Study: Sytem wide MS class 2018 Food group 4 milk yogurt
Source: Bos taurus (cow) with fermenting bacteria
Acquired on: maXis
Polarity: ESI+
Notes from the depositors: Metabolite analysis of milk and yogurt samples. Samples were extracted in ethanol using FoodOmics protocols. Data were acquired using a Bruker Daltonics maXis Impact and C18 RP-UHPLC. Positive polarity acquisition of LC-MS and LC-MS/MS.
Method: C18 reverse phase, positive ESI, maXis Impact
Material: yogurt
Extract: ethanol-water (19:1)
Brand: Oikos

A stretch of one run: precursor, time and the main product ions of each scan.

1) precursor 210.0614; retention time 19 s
68.9992:1931
70.0669:2915
87.0094:1224
111.0080:8442
115.0021:904
116.0720:1168
129.0184:5845
139.0029:10000
140.0054:881
147.0279:443
157.0165:825

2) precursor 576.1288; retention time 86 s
105.0336:1906
174.0224:1448
180.0647:791
192.0340:1864
210.0433:3914
218.0124:2188
224.0311:400
228.0539:1813
236.0228:4927
237.0308:480
254.0340:10000
255.0384:791
256.0404:500
272.0436:2086
327.1019:2764
345.1134:2444
353.0774:450
354.0988:417
358.0580:467
371.0870:635
376.0679:412
397.0709:5288
398.0741:1591
415.0828:7778
416.0827:1233
453.0263:446
471.0434:598
510.0504:795

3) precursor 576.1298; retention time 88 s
105.0345:1194
174.0206:940
180.0638:954
192.0338:1768
210.0443:3171
211.0482:536
218.0122:2803
228.0545:1984
236.0224:5620
237.0267:460
254.0337:10000
255.0348:685
272.0446:2015
296.0497:324
309.0921:738
327.1023:2764
328.1042:668
345.1115:1671
346.1121:379
353.0854:435
358.0612:547
371.0940:779
397.0703:3616
398.0690:1131
415.0819:8091
416.0832:1532
471.0393:460
510.0497:543

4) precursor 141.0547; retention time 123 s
71.0140:546
97.0297:1453
126.0306:10000
127.0337:1510
141.0550:4060

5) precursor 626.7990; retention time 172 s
175.1178:976
195.0771:709
213.0878:586
241.0826:533
258.1171:579
351.1312:514
354.1360:501
369.1360:775
385.2588:2805
393.9727:605
438.1676:898
466.1618:598
513.3170:905
514.3152:807
542.0092:1125
559.0275:625
623.0305:5518
624.0321:10000
624.3499:521
625.0396:1008

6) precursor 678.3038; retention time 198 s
101.0732:1162
132.0776:553
183.1483:715
195.0775:630
226.0823:1144
240.0958:938
241.0819:2034
243.1071:1245
258.1080:1171
278.1277:3428
337.1150:721
351.1308:659
354.1404:721
367.2457:911
369.1423:2150
370.1445:615
385.2579:710
438.1649:967
466.1494:804
471.2433:692
483.1825:1573
488.2651:10000
489.2682:2507
490.2745:659
500.2103:1100
611.2403:1508
616.3209:2424
617.3231:641

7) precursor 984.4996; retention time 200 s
157.0982:697
185.0911:627
227.1050:632
264.1351:571
324.1552:995
409.2374:409
411.1875:1177
437.2405:707
461.2360:520
496.2677:495
506.2708:460
524.2703:1875
525.2730:1172
638.3127:652
639.3124:409
721.3473:531
739.3583:1076
740.3627:399
800.4163:647
820.4218:389
821.4152:571
838.4262:2234
839.4230:995
897.4706:566
967.4932:495
984.4974:10000

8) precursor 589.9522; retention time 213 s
86.0971:950
119.0495:873
129.0999:993
136.0753:10000
137.0786:692
143.1181:703
147.1121:939
185.0936:734
227.1125:2411
244.1401:1906
250.1178:1217
257.1600:1055
258.1431:1615
275.1698:1047
278.1129:692
292.1293:734
363.6814:680
379.2097:819
385.2184:692
386.1996:842
387.2026:684
390.1691:553
403.2234:657
407.1974:1152
549.2656:657
563.2929:1144
566.2887:943
573.2745:1078

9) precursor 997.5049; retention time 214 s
213.1573:332
324.1512:1019
340.1831:243
342.2046:275
411.1795:320
411.2225:451
429.2255:432
437.2314:1236
438.2379:316
455.2051:542
472.2359:668
508.2751:424
522.2133:279
524.2629:880
526.2759:348
552.2579:417
569.2834:10000
570.2882:3315
571.2940:615
656.3139:2159
657.3132:515
752.3694:700
753.3658:345
785.3504:513
865.4543:2037
866.4464:698
979.4829:289
997.5059:4292

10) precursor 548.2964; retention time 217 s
122.0601:1296
129.1014:10000
136.0751:4480
154.0858:1207
157.1310:1322
170.0797:2253
188.0908:5493
198.1228:2208
212.1265:3428
226.1175:9810
227.1219:1354
230.1407:1412
235.1419:8198
236.1445:1765
237.1555:1925
248.1553:1566
263.1357:2920
264.1379:1226
265.1508:4417
283.1625:6187
293.1480:2517
375.2071:1694
389.1776:9219
390.1855:1367
447.2343:1412
474.2649:1348
502.2646:2253
506.7827:1432

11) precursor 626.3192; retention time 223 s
129.0645:159
129.1022:447
136.0772:1230
143.1211:178
215.1348:439
239.1488:155
250.1209:187
257.1214:193
275.1527:174
292.1243:223
343.2279:164
351.1615:170
394.9717:223
413.9829:164
455.9868:223
456.9978:189
475.9897:147
477.0037:239
477.9915:206
478.9910:428
486.2471:185
504.2616:315
541.0023:722
542.0110:323
559.0206:506
622.0255:441
623.0312:10000
624.0345:2820

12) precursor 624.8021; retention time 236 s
331.9536:127
351.9572:137
393.9709:268
413.9759:142
415.9732:140
455.9856:186
475.9934:199
477.9890:403
540.0057:1063
541.0091:119
558.0166:352
622.0283:10000
623.0308:1643

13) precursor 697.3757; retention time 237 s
86.0970:2024
129.1004:795
175.1193:1541
201.1230:6089
202.1256:899
226.1183:1522
229.1177:1251
244.1315:1725
288.2035:1246
311.2112:800
387.2761:1437
477.7896:1708
478.2931:1075
491.7850:1875
492.2893:795
500.3569:967
534.3311:2732
534.8320:1482
590.8763:1432
591.3759:1549
591.8771:862
628.4141:1748
639.3770:1097
639.8834:809
648.3893:10000
648.8856:9033
649.3885:3459
697.3774:7285

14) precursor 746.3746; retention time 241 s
129.1031:6929
136.0759:3411
187.1086:8779
200.1393:3083
212.1301:2576
233.1286:6470
261.1241:7651
264.1240:10000
282.1336:4465
311.1774:6992
313.1900:2043
315.2021:2644
339.1689:3022
341.1863:3962
359.1979:7397
360.2017:1969
369.1852:2217
370.1842:1820
377.2098:3313
387.1925:3757
405.2099:1907
424.1862:3982
495.2256:3438
535.7770:1876
623.3182:3772
704.3563:3374
704.8584:2668
719.3552:1783

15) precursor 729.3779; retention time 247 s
120.0827:1482
129.1026:3225
136.0770:1798
187.1074:5786
200.1390:1027
203.1163:1043
229.1544:1998
230.1283:1221
231.1138:4390
233.1287:8311
248.1394:10000
249.1421:1421
258.1233:2003
261.1235:6650
276.1347:6748
277.1383:1271
315.2072:1204
371.2102:1443
389.2174:5439
405.7141:1177
424.1891:2598
425.1900:1238
495.2220:2642
521.2431:1343
535.2728:1215
623.3185:2803
624.3126:1082
720.8674:1892

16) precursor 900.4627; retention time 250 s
129.1024:6548
187.1081:10000
200.1383:3696
228.1348:5928
233.1290:4692
243.1100:4963
261.1232:8110
315.2037:4573
342.1783:4875
357.1522:5698
359.2030:4409
390.1778:4644
424.1872:8135
453.2100:2937
470.2350:5835
495.2264:5381
504.2189:3577
600.2734:5083
617.3034:8525
618.3071:2854
623.3187:7490
624.3235:2805
730.3876:5200
755.3415:2834
809.4191:4849
810.4280:2949
883.4366:6372
900.4619:8130

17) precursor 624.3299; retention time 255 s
351.9585:117
393.9706:206
413.9762:194
415.9720:136
455.9891:189
475.9941:215
477.9880:355
540.0054:1111
541.0095:115
558.0166:391
622.0294:10000

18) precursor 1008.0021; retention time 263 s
86.0978:240
183.1490:1465
205.0973:548
211.1443:2191
212.1026:1310
212.1472:264
309.1591:273
318.1809:879
325.1863:1604
415.2337:4832
416.2348:1257
422.2413:574
507.3300:327
535.3237:731
536.3246:340
546.2723:473
800.3875:342
845.4150:551
845.9055:402
849.4191:274
905.4572:447
905.9534:516
906.4556:431
950.9636:775
951.4632:431
951.9635:388
998.9914:267
1008.0013:10000

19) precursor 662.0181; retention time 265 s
70.0665:1735
86.0977:3477
120.0819:3528
129.1021:8706
136.0759:9019
157.1333:2634
185.1300:2510
187.1067:4370
200.1396:2133
229.0928:1343
233.1283:10000
234.1330:1527
243.1108:1956
261.1237:9360
315.2022:1815
340.1275:1580
357.1522:1646
363.2048:1727
405.2111:2546
405.7125:2030
424.1862:5063
425.1870:1890
495.2210:3210
504.2216:1403
623.3226:3210
624.3251:1313
638.3331:1381
654.3555:1941

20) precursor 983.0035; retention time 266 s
120.0816:3586
129.1035:5454
136.0759:5752
187.1080:7129
229.0925:3442
233.1287:7954
261.1235:10000
268.1646:3301
315.2025:3577
357.1507:2534
381.2520:2421
405.2140:3208
405.7158:2201
424.1852:5928
495.2237:4500
535.2714:3586
535.7729:2363
591.8162:2307
592.3093:2147
623.3180:4995
809.4227:3926
810.4235:2289
866.7772:2786
867.1125:3896
867.4423:2686
883.4335:3926
916.1295:2903
916.4688:2430

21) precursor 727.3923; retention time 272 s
86.0969:1780
120.0824:5439
129.1020:3342
136.0750:2334
169.1313:2986
187.1095:4282
197.1297:2122
233.1281:9766
234.1322:1854
261.1238:10000
262.1276:1824
268.1665:8057
353.2554:2507
361.7124:3005
362.2151:2190
370.2282:3018
370.7275:1860
381.2487:8779
382.2526:2079
424.1881:5991
425.7438:4219
426.2467:2047
494.3321:1935
495.2229:3994
499.2761:1991
608.3754:1711
623.3203:2856
624.3296:2073

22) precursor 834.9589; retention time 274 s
136.0758:9077
137.0783:1055
169.1338:3687
181.0980:5278
197.1291:2266
229.1550:6772
230.1585:1011
258.1096:1549
264.1355:1209
275.1037:2544
280.1652:758
292.1292:10000
293.1324:1619
310.2146:1222
404.1487:866
421.1718:5815
422.1776:1537
518.2231:1116
617.2906:948
624.8812:2341
625.3777:2573
625.8804:1305
686.3921:848
689.4061:704
689.9045:952
730.3765:1368
731.3781:853
834.9597:4036

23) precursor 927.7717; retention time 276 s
70.0678:718
159.0918:1456
183.1500:5137
184.1538:769
188.0706:4456
189.0739:958
205.0971:2671
211.1440:4478
212.1037:3076
212.1468:663
249.1254:673
268.1680:571
318.1801:1532
415.2337:10000
416.2355:2488
546.2638:707
605.2556:690
683.2687:1182
713.2775:1219
718.3409:1140
731.2876:773
796.3474:958
826.3598:2203
827.3657:578
844.3726:824
845.4053:919
880.3961:1272
881.3927:688

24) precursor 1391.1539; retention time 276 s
211.1448:2031
313.1411:1747
318.1775:667
415.2342:10000
416.2364:2323
546.2744:1042
683.2639:1272
713.2792:1555
714.2807:863
718.3373:972
796.3519:884
826.3600:2585
827.3669:1155
844.3817:797
1348.6241:880
1349.1302:1063
1349.6259:1284
1350.1277:701
1363.6292:2727
1364.1382:3403
1364.6395:2411
1365.1403:1484
1365.6288:705
1373.1335:822
1381.6318:851
1382.1528:1422
1382.6514:801
1391.1520:3923

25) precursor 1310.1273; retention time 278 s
141.1023:468
183.1503:717
211.1452:1248
256.1296:398
318.1799:381
403.1984:429
415.2335:5688
416.2351:1266
490.2313:453
534.2178:930
546.2716:717
587.2474:389
605.2573:2480
606.2607:681
647.3049:676
690.3445:1382
691.3478:486
700.3284:677
718.3422:3667
719.3456:1724
929.4374:626
950.9615:356
1102.5114:413
1103.0106:340
1139.5762:336
1207.5753:400
1208.0852:399
1310.1265:10000

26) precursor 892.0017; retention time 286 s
136.0763:7734
137.0791:854
169.1333:1952
181.0977:4348
183.1495:1680
197.1292:2181
211.1447:1810
258.1092:1664
264.1353:813
275.1022:1963
292.1295:10000
293.1320:1696
310.2126:900
342.2386:4480
343.2427:888
404.1478:865
421.1718:6074
422.1746:1504
617.2912:1302
681.4172:2651
681.9222:2131
682.4200:1063
730.3766:1801
731.3792:848
745.9410:873
746.4412:1158
825.9565:698
892.0028:7798

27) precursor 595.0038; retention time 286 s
70.0663:913
86.0977:1671
132.1021:1093
136.0759:10000
137.0772:1265
155.0826:506
169.1342:2274
181.0981:6069
182.1003:635
183.1497:1940
197.1290:1996
209.0923:551
230.1125:516
240.1000:556
258.0760:577
258.1079:1383
264.1340:893
275.1017:1775
292.1293:6089
293.1297:1315
310.2151:539
313.6935:559
342.2380:759
367.2360:541
410.2482:589
421.1717:2632
422.1697:799
518.2207:511

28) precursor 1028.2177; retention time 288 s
211.1445:2040
230.1366:1917
327.1685:2871
342.2401:6782
355.1631:2361
357.1794:4358
367.1648:3191
375.1894:1614
385.1761:3806
483.2224:2234
495.2232:1643
513.2342:3887
612.2652:4731
624.2644:3232
642.2767:5278
643.2762:3081
681.4207:2349
987.0490:2930
987.5468:3435
988.0494:2297
993.5442:2487
995.6057:2040
1002.0502:8721
1002.5530:10000
1003.0527:5933
1003.5560:2461
1020.0610:2363
1020.5673:2695

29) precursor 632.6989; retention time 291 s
70.0672:1412
86.0982:1923
101.0728:1738
132.1016:1281
136.0755:10000
137.0795:909
169.1337:3250
181.0985:2627
183.1496:2458
197.1292:1593
211.1439:1340
213.0875:704
230.1139:1600
241.0812:1022
249.1587:4905
258.1082:3042
277.1552:1959
292.1305:2512
310.2148:943
338.1352:720
342.2383:988
355.1598:783
393.2263:836
405.2160:2744
406.2129:806
421.1733:1862
534.2560:2573
626.3762:941

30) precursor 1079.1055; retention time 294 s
211.1442:2515
230.1380:3225
231.1713:2610
258.1089:2588
324.2285:2292
327.1713:3367
355.1649:4680
357.1823:6880
367.1664:6025
385.1761:7476
441.3067:7935
483.2249:4607
495.2219:2651
513.2363:5874
612.2664:5977
613.2697:2668
624.2650:3574
642.2773:9312
643.2805:3032
1036.5825:3098
1037.0854:2605
1051.5905:8140
1052.0886:10000
1052.5934:7349
1053.0953:3030
1069.5995:2434
1070.0977:3054
1079.1067:3223

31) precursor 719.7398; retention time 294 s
70.0671:2761
86.0980:5649
136.0773:2349
169.1344:2607
183.1510:4534
194.1179:2432
196.1337:4077
211.1438:2761
230.1387:5879
231.1708:10000
258.1094:2783
327.1698:7344
339.1690:3123
355.1656:5161
357.1800:9106
367.1650:5757
375.1918:3035
385.1775:6074
403.1890:2756
483.2243:4468
495.2227:3518
513.2346:5117
612.2652:4775
613.2714:2355
624.2667:3523
642.2761:7036
643.2756:2542
711.3942:4121

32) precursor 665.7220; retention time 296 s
70.0673:1409
84.0468:1038
86.0980:5610
101.0722:2861
136.0759:10000
169.1339:3948
181.0984:1477
183.1500:2424
197.1286:3313
211.1449:1764
230.1144:2487
231.1706:6108
240.0984:1327
241.0823:1735
249.1606:9292
250.1627:1733
258.1091:6011
277.1545:4607
278.1580:1048
292.1299:3325
310.2124:1174
405.2141:6421
406.2155:1407
421.1706:2133
510.8026:1313
534.2559:4575
535.2573:1516
655.3674:1307

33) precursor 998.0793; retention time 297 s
101.0725:2839
136.0764:4194
169.1331:1973
183.1500:1642
197.1288:2106
211.1457:2318
230.1151:2264
231.1701:1683
249.1602:5513
258.1089:7070
277.1555:3821
292.1299:2886
314.1709:1976
405.2141:10000
406.2155:2385
421.1721:2722
441.3080:4480
506.2598:1699
534.2553:8311
535.2589:2069
730.3773:2201
730.9539:1714
731.4560:1791
843.4614:2329
882.4982:2230
882.9985:1589
939.5455:1571
998.0799:9014

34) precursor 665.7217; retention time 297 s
70.0679:1115
86.0980:4739
101.0734:2573
136.0759:10000
137.0809:1236
155.0806:1176
169.1343:3357
181.0977:1338
183.1490:2700
197.1268:2375
211.1444:1627
212.1027:1199
230.1136:3049
231.1703:5210
241.0810:1326
249.1605:7480
258.1086:5469
277.1548:3574
292.1302:2778
294.1780:1073
338.1328:1525
355.1657:910
405.2131:4600
406.2176:1224
421.1738:1941
510.8042:1103
534.2540:3943
535.2582:1477

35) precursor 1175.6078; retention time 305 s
120.0802:1309
136.0753:864
169.1328:731
183.1511:603
195.1119:674
197.1284:682
203.1023:1199
216.0985:666
226.1209:718
231.0976:1494
244.1308:2832
245.1297:1086
296.1952:593
303.1303:569
318.1268:713
340.1635:580
341.1816:10000
342.1857:2021
367.2350:833
395.2305:940
446.1867:656
488.2520:710
526.2698:833
533.2235:582
628.2919:849
646.3167:598
673.3352:710
1175.6044:572

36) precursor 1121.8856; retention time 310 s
86.0977:3328
120.0820:10000
136.0759:8208
169.1338:9463
185.1655:3555
197.1297:8633
211.1444:3555
213.1598:3127
226.1202:3396
231.1703:5034
258.1088:3301
292.1285:3384
296.1962:2861
310.2131:5791
326.1723:3091
354.2128:2771
421.1709:4377
441.3052:4072
475.2213:2754
583.3232:3555
615.8708:2983
730.9529:6880
731.4544:4297
743.7496:3347
744.0815:4329
831.1337:2695
1008.8790:3411
1094.6637:2676

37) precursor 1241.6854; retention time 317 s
136.0755:4490
211.1445:3462
231.1700:3579
233.1293:4438
292.1283:4187
441.3073:8354
613.8029:3608
615.8722:3760
649.3228:6636
649.8265:4426
722.8537:3997
730.9528:6328
731.4564:6777
734.3757:8081
734.8776:4111
807.9089:5889
808.4114:5391
864.4551:7109
864.9518:6147
865.4533:4280
898.5524:3440
920.9943:5454
921.4989:4084
1131.0809:5928
1131.5773:6943
1132.0760:5195
1151.6927:10000
1152.7013:5459

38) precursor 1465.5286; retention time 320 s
136.0760:2498
169.1354:3828
183.1511:3306
197.1288:2749
211.1455:4165
217.1352:3132
226.1535:3159
231.1710:4092
245.1273:2559
359.1298:3008
369.1113:3547
395.2297:2852
441.3075:6572
475.2194:2783
526.2697:2869
615.8742:4058
672.4167:3086
673.3384:3452
730.9520:9121
731.4559:10000
731.9593:3596
1094.6729:5273
1095.6797:2986
1151.6926:7793
1152.6974:6890
1460.8978:5518
1461.9076:6714
1462.9220:2844

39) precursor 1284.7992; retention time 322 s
86.0974:3914
136.0755:5317
169.1335:3745
183.1495:4109
185.0930:4006
197.1301:4707
211.1452:3828
216.0992:3462
217.1334:10000
226.1555:6958
231.1701:6816
233.0956:9082
245.1295:9077
261.0905:5000
292.1313:3545
346.1788:4326
395.2305:3833
441.3077:5205
526.2722:4727
714.3828:4727
730.9537:6211
731.4567:7842
731.9600:3423
1094.6736:4861
1151.7003:7241
1152.7002:5918
1218.5927:4226
1219.5906:3381

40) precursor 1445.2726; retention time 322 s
120.0808:2292
169.1352:2769
197.1297:2183
211.1437:2288
217.1336:5127
226.1568:3689
231.1704:4531
233.0977:3843
245.1285:4431
261.0905:3784
441.3088:5664
526.2667:2441
615.8732:2175
616.3767:2462
673.3427:2377
714.3763:2671
730.9540:10000
731.4548:6851
731.9595:3777
893.4275:3245
898.5454:2632
998.4683:2668
1094.6755:4937
1095.6780:2849
1151.6949:8896
1152.7013:6074
1153.7000:2244
1218.5870:3728

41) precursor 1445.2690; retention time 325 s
120.0812:3042
169.1324:3210
185.0922:2268
197.1301:2832
211.1460:2435
217.1343:4709
226.1561:4502
231.1705:4390
233.0951:4214
245.1291:4187
261.0902:3657
346.1785:2394
395.2317:2150
441.3075:5835
615.8710:3748
673.3378:2317
714.3820:2568
730.9520:10000
731.4519:9907
731.9583:3567
893.4302:2715
1094.6716:4368
1095.6675:2861
1151.6895:7402
1152.7018:4375
1153.6954:2205
1218.5898:2881
1219.6010:2289

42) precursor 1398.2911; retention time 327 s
136.0767:1035
183.1500:915
339.2046:1912
342.1835:1011
410.2415:1354
441.3081:2097
470.2422:1322
541.2831:2632
557.3053:1189
583.3221:1261
638.3484:949
670.3945:911
688.3488:2059
730.9581:966
731.4534:1028
742.4457:939
801.4348:2151
802.4324:1052
914.5150:2004
915.5234:1045
1077.5887:911
1094.6703:997
1095.6660:1100
1151.7020:2568
1152.6953:1946
1264.7853:805
1335.6820:966
1398.2933:10000

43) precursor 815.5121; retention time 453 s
184.0714:263
815.5113:10000

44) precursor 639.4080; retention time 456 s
133.0829:395
184.0744:660
639.4084:10000

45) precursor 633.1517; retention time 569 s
223.0648:412
225.0470:221
283.0438:174
285.0080:156
287.0071:412
299.0651:232
300.0654:334
301.0572:212
355.0706:261
356.0676:295
357.0686:563
359.0276:138
361.0169:180
431.0859:164
633.1506:10000

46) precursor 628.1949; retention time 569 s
91.0589:656
149.0450:900
167.0589:1000
223.0643:5391
224.0631:817
225.0472:2229
226.0409:489
267.0008:1006
267.9989:484
281.0519:1378
285.0095:4148
286.0115:750
287.0104:573
299.0639:4470
300.0641:1801
301.0659:850
303.0175:634
341.0204:734
355.0707:10000
356.0717:4280
357.0720:1195
358.0715:467
359.0289:1467
360.0272:506
371.1038:1600
372.1100:1056
429.0858:900
430.0865:612

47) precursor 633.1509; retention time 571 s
223.0662:620
285.0150:629
287.0116:398
299.0673:443
300.0632:374
357.0680:840
633.1503:10000

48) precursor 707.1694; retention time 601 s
223.0648:355
707.1678:10000

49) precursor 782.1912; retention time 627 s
284.8183:637
295.8947:574
782.1857:10000

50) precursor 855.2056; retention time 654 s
173.9918:228
355.0711:233
855.2074:10000

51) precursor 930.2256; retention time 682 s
135.0026:487
295.8986:512
317.8777:506
930.2244:10000

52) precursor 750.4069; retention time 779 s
135.0050:588
237.9877:588
295.8922:776
317.8735:544
368.9431:688
693.3546:482
709.3079:569
709.3807:10000
710.3859:4458
711.3803:5474
712.3858:1664
